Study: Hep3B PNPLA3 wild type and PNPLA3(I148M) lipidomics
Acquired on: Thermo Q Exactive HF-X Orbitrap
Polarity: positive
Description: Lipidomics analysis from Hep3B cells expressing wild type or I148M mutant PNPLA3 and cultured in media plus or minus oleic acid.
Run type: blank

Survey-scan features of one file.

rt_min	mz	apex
16.39	214.3555	2.2e5
16.42	443.1827	3.4e5
16.43	939.8485	3.5e6
16.43	961.8309	7.4e5
16.43	956.8754	6.8e5
16.46	919.8800	6.5e5
16.48	703.6538	3.9e5
16.52	760.6691	3.0e5
16.54	619.5272	3.7e5
16.54	393.2974	2.8e5
16.55	563.5334	2.8e5
16.57	965.8635	6.1e5
16.61	723.6014	4.7e6
16.66	1516.4201	2.9e5
16.78	967.8798	1.6e7
16.78	1011.9168	3.3e6
16.78	989.8616	2.5e6
16.78	985.9081	1.8e6
16.78	1026.9485	4.7e5
16.78	1025.9338	2.9e5
16.78	1040.9734	2.4e5
16.78	214.3577	2.3e5
16.79	947.9112	3.3e6
16.79	991.9485	4.1e5
16.90	297.2418	2.2e5
16.91	714.6897	8.2e5
16.91	697.6617	7.7e5
16.91	741.6981	3.4e5
16.93	985.8790	1.4e6
16.93	703.6540	4.8e5
16.93	677.6916	3.3e5
16.94	230.2478	2.2e5
16.94	214.3608	2.2e5
16.95	745.6965	2.2e5
16.98	1054.2966	3.2e6
16.98	1082.3090	5.7e5
16.98	1081.3081	4.9e5
17.07	1591.4393	3.2e5
17.33	621.6288	2.5e5
17.34	269.2107	2.2e5
17.34	949.8688	2.1e5
17.34	1040.9717	2.1e5
17.36	967.8796	3.0e7
17.36	1011.9169	6.4e6
17.36	984.9041	5.2e6
17.36	989.8615	5.0e6
17.36	1026.9473	9.7e5
17.36	1288.1123	6.3e5
17.36	1025.9337	5.9e5
17.36	1097.0300	2.8e5
17.36	998.9230	2.3e5
17.37	947.9109	5.0e6
17.37	991.9479	5.2e5
17.37	1312.1798	3.5e5
17.37	214.3625	2.6e5
17.42	1666.4570	4.0e5
17.42	731.6646	2.9e5
17.43	982.8948	2.1e5
17.48	1130.3147	2.1e6
17.48	1129.3159	1.8e6
17.48	1128.3153	1.4e6
17.48	1157.3264	3.4e5
17.48	1155.3255	2.7e5
17.49	1266.1307	1.1e7
17.49	1310.1681	3.0e6
17.49	288.9218	3.7e5
17.49	214.3660	3.3e5
17.51	1283.1574	6.6e6
17.51	1288.1122	2.4e6
17.51	1325.1964	5.5e5
17.51	1304.0880	3.2e5
17.51	1324.1828	2.3e5
17.52	1246.1623	2.3e6
17.52	1290.1999	2.6e5
17.58	995.9111	6.4e5
17.58	341.3048	2.7e5
17.60	647.5585	7.5e5
17.60	642.6031	2.9e5
17.60	1281.1423	2.7e5
17.60	760.6697	2.6e5
17.60	607.5666	2.1e5
17.61	230.1237	4.1e5
17.67	591.5648	2.9e5
17.70	336.3106	3.0e5
17.73	708.5099	3.7e5
17.73	1740.4777	3.0e5
17.86	735.6302	3.8e5
17.86	680.5740	2.5e5
17.87	703.6539	4.5e5
17.87	757.6114	2.2e5
17.89	1202.3347	1.3e6
17.89	1231.3455	3.2e5
17.89	1229.3466	2.2e5
17.98	732.6173	2.3e5
18.01	1814.4924	2.2e5
18.02	721.5798	5.9e5
18.02	743.6402	4.3e5
18.08	551.2404	3.5e5
18.08	619.5954	2.5e5
18.13	995.9112	1.4e6
